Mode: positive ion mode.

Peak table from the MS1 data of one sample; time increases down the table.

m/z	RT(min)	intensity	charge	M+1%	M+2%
124.092	17.18	1.5e1	-	-	-
647.582	17.19	5.8e1	-	-	-
714.631	17.19	3.6e1	-	-	-
697.610	17.19	3.2e1	-	-	-
527.508	17.19	2.1e1	-	-	-
588.508	17.20	5.9e1	-	-	-
732.671	17.20	4.1e1	-	-	-
698.593	17.20	3.8e1	-	-	-
146.983	17.20	2.6e1	-	-	-
537.887	17.20	2.1e1	-	-	-
710.620	17.21	5.1e1	-	-	-
586.490	17.21	4.4e1	-	-	-
724.640	17.21	4.0e1	-	-	-
482.436	17.21	2.7e1	-	-	-
504.428	17.21	2.0e1	-	-	-
835.680	17.21	1.4e1	-	-	-
617.521	17.22	5.6e1	-	-	-
718.659	17.22	5.6e1	-	-	-
565.509	17.22	5.5e1	-	-	-
665.622	17.22	5.2e1	-	-	-
577.511	17.22	5.1e1	-	-	-
420.303	17.22	4.5e1	-	-	-
512.488	17.22	4.0e1	-	-	-
543.436	17.22	2.7e1	-	-	-
498.872	17.22	2.4e1	-	-	-
778.685	17.22	2.0e1	-	-	-
519.444	17.22	2.0e1	-	-	-
718.641	17.22	5.5e1	-	-	-
615.525	17.22	4.7e1	-	-	-
738.666	17.22	4.0e1	-	-	-
754.636	17.22	2.6e1	-	-	-
509.446	17.22	2.6e1	-	-	-
870.648	17.22	1.0e1	-	-	-
677.615	17.23	5.4e1	-	-	-
487.342	17.23	3.8e1	-	-	-
558.472	17.23	3.5e1	-	-	-
571.454	17.23	3.1e1	-	-	-
680.661	17.24	5.4e1	-	-	-
553.513	17.24	5.0e1	-	-	-
534.471	17.24	4.9e1	-	-	-
583.560	17.24	3.7e1	-	-	-
482.446	17.24	2.1e1	-	-	-
365.873	17.24	1.9e1	-	-	-
527.400	17.24	1.8e1	-	-	-
500.498	17.24	1.7e1	-	-	-
483.431	17.24	1.5e1	-	-	-
503.384	17.24	1.5e1	-	-	-
170.100	17.24	1.4e1	-	-	-
574.497	17.25	5.5e1	-	-	-
563.491	17.25	5.3e1	-	-	-
603.528	17.25	4.7e1	-	-	-
510.475	17.25	4.3e1	-	-	-
559.456	17.25	3.6e1	-	-	-
701.613	17.25	3.5e1	-	-	-
717.616	17.25	3.5e1	-	-	-
215.119	17.25	2.4e1	-	-	-
751.668	17.25	2.3e1	-	-	-
767.689	17.25	1.7e1	-	-	-
668.590	17.26	5.5e1	-	-	-
589.508	17.26	4.8e1	-	-	-
575.490	17.26	4.8e1	-	-	-
700.609	17.26	4.8e1	-	-	-
710.637	17.26	3.9e1	-	-	-
744.674	17.26	3.9e1	-	-	-
547.455	17.26	3.7e1	-	-	-
541.517	17.26	2.9e1	-	-	-
528.510	17.26	2.6e1	-	-	-
747.655	17.26	2.3e1	-	-	-
634.837	17.26	2.0e1	-	-	-
670.574	17.27	6.1e1	-	-	-
656.564	17.27	5.3e1	-	-	-
675.611	17.27	4.9e1	-	-	-
625.589	17.27	4.8e1	-	-	-
304.963	17.27	3.8e1	-	-	-
802.742	17.27	2.4e1	-	-	-
903.648	17.27	1.5e1	-	-	-
684.588	17.28	5.7e1	-	-	-
653.601	17.28	4.8e1	-	-	-
520.457	17.28	4.5e1	-	-	-
443.309	17.28	4.5e1	-	-	-
506.447	17.28	3.4e1	-	-	-
401.921	17.28	3.2e1	-	-	-
494.434	17.28	3.1e1	-	-	-
535.471	17.28	3.1e1	-	-	-
484.465	17.28	2.4e1	-	-	-
938.694	17.28	1.1e1	-	-	-
536.486	17.28	5.8e1	-	-	-
522.470	17.28	5.1e1	-	-	-
776.493	17.28	4.6e1	-	-	-
561.481	17.28	3.8e1	-	-	-
530.819	17.28	1.8e1	-	-	-
489.373	17.28	1.5e1	-	-	-
633.571	17.29	6.0e1	-	-	-
601.497	17.29	4.6e1	-	-	-
586.499	17.29	4.4e1	-	-	-
711.611	17.29	3.6e1	-	-	-
545.432	17.29	2.6e1	-	-	-
470.442	17.29	1.6e1	-	-	-
589.501	17.30	4.4e1	-	-	-
717.655	17.30	2.8e1	-	-	-
741.823	17.30	1.5e1	-	-	-
686.463	17.31	5.4e1	-	-	-
587.482	17.31	4.8e1	-	-	-
714.622	17.31	4.6e1	-	-	-
413.259	17.31	3.6e1	-	-	-
699.575	17.31	3.3e1	-	-	-
531.398	17.31	3.1e1	-	-	-
653.525	17.31	2.2e1	-	-	-
102.095	17.31	1.9e1	-	-	-
391.268	17.31	1.5e1	-	-	-
718.659	17.32	4.8e1	-	-	-
539.502	17.32	3.3e1	-	-	-
496.455	17.32	2.9e1	-	-	-
186.150	17.32	2.4e1	-	-	-
498.877	17.32	2.3e1	-	-	-
585.603	17.32	1.6e1	-	-	-
794.697	17.32	1.4e1	-	-	-
712.613	17.33	5.3e1	-	-	-
764.667	17.33	3.5e1	-	-	-
523.469	17.33	3.1e1	-	-	-
823.476	17.33	3.0e1	-	-	-
739.555	17.33	1.3e1	-	-	-
546.462	17.33	4.5e1	-	-	-
750.674	17.33	4.1e1	-	-	-
685.591	17.33	3.9e1	-	-	-
655.533	17.33	3.4e1	-	-	-
542.529	17.33	3.4e1	-	-	-
697.586	17.33	3.1e1	-	-	-
527.516	17.33	2.5e1	-	-	-
838.736	17.33	1.6e1	-	-	-
716.647	17.34	5.4e1	-	-	-
696.617	17.34	5.3e1	-	-	-
627.502	17.34	3.8e1	-	-	-
772.662	17.34	2.6e1	-	-	-
763.665	17.34	2.2e1	-	-	-
675.606	17.35	5.5e1	-	-	-
533.448	17.35	3.4e1	-	-	-
566.860	17.35	3.3e1	-	-	-
464.382	17.35	2.1e1	-	-	-
217.098	17.35	1.7e1	-	-	-
563.491	17.36	5.6e1	-	-	-
677.621	17.36	5.1e1	-	-	-
698.612	17.36	4.4e1	-	-	-
561.476	17.36	4.3e1	-	-	-
413.253	17.36	3.7e1	-	-	-
653.620	17.36	3.5e1	-	-	-
521.456	17.36	3.2e1	-	-	-
537.877	17.36	2.1e1	-	-	-
326.871	17.36	2.1e1	-	-	-
478.404	17.36	1.9e1	-	-	-
775.706	17.36	1.4e1	-	-	-
273.160	17.37	4.6e1	-	-	-
573.471	17.37	3.7e1	-	-	-
699.589	17.37	3.7e1	-	-	-
599.470	17.37	3.5e1	-	-	-
725.650	17.37	3.2e1	-	-	-
544.447	17.37	2.8e1	-	-	-
524.491	17.38	5.1e1	-	-	-
712.603	17.38	4.6e1	-	-	-
362.914	17.38	4.5e1	-	-	-
611.589	17.38	4.4e1	-	-	-
686.614	17.38	4.3e1	-	-	-
641.528	17.38	4.1e1	-	-	-
182.191	17.38	3.4e1	-	-	-
766.674	17.38	2.6e1	-	-	-
146.982	17.38	2.5e1	-	-	-
433.315	17.38	2.5e1	-	-	-
671.573	17.39	5.4e1	-	-	-
229.138	17.39	3.5e1	-	-	-
780.674	17.39	2.2e1	-	-	-
702.840	17.39	1.8e1	-	-	-
959.477	17.39	1.7e1	-	-	-
338.328	17.39	4.7e1	-	-	-
601.506	17.39	4.6e1	-	-	-
399.301	17.39	2.6e1	-	-	-
687.597	17.40	5.5e1	-	-	-
508.451	17.40	4.2e1	-	-	-
532.444	17.40	4.2e1	-	-	-
469.902	17.40	3.5e1	-	-	-
546.473	17.40	3.4e1	-	-	-
681.653	17.40	2.5e1	-	-	-
771.662	17.40	2.0e1	-	-	-
497.456	17.40	1.6e1	-	-	-
581.542	17.41	5.0e1	-	-	-
685.577	17.41	4.6e1	-	-	-
673.595	17.41	4.2e1	-	-	-
730.658	17.41	4.1e1	-	-	-
577.512	17.42	5.9e1	-	-	-
229.142	17.42	3.2e1	-	-	-
585.480	17.42	2.8e1	-	-	-
631.531	17.43	6.0e1	-	-	-
649.596	17.43	5.8e1	-	-	-
656.568	17.43	5.4e1	-	-	-
655.562	17.43	4.8e1	-	-	-
691.630	17.43	4.4e1	-	-	-
556.546	17.43	3.6e1	-	-	-
537.489	17.43	3.6e1	-	-	-
806.524	17.43	3.3e1	-	-	-
507.436	17.43	2.1e1	-	-	-
716.629	17.44	5.2e1	-	-	-
